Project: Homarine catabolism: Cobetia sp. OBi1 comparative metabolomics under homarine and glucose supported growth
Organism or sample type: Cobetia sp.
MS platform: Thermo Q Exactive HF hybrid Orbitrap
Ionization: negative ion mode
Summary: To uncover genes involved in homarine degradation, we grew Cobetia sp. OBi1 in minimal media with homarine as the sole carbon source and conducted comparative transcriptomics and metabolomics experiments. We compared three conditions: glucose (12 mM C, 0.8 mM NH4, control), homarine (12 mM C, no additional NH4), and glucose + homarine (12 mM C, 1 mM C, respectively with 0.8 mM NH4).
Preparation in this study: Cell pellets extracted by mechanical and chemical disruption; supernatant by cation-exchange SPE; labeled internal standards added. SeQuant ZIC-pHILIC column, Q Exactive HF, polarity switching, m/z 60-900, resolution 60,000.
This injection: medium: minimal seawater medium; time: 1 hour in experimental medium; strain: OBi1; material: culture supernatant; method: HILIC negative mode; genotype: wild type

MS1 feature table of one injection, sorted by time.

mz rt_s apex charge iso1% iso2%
224.094 1304 7.1e4 - - -
159.011 1304 6.7e4 - - -
116.025 1305 4.1e5 - - -
159.031 1305 1.8e5 - - -
131.044 1305 7.5e4 - - -
217.085 1305 6.8e4 - - -
211.063 1305 6.6e4 - - -
195.088 1305 5.5e4 - - -
117.020 1306 2.0e5 - - -
155.036 1306 1.2e5 - - -
122.072 1306 9.6e4 - - -
269.116 1306 9.1e4 - - -
282.111 1306 8.6e4 - - -
103.029 1306 7.7e4 - - -
149.071 1306 7.6e4 - - -
107.061 1306 7.4e4 - - -
148.070 1306 6.9e4 - - -
122.054 1306 6.7e4 - - -
119.044 1306 6.6e4 - - -
116.959 1306 6.3e4 - - -
124.059 1306 6.0e4 - - -
257.080 1306 5.0e4 - - -
158.016 1307 8.0e4 - - -
84.044 1307 6.2e4 - - -
244.906 1311 7.7e4 - - -
76.990 1311 6.0e4 - - -
201.089 1312 6.2e4 - - -
160.070 1314 7.4e4 - - -
168.961 1314 6.5e4 - - -
126.066 1314 5.9e4 - - -
204.078 1314 5.1e4 - - -
123.478 1315 5.9e4 - - -
227.594 1317 1.1e5 - - -
121.029 1317 1.5e5 - - -
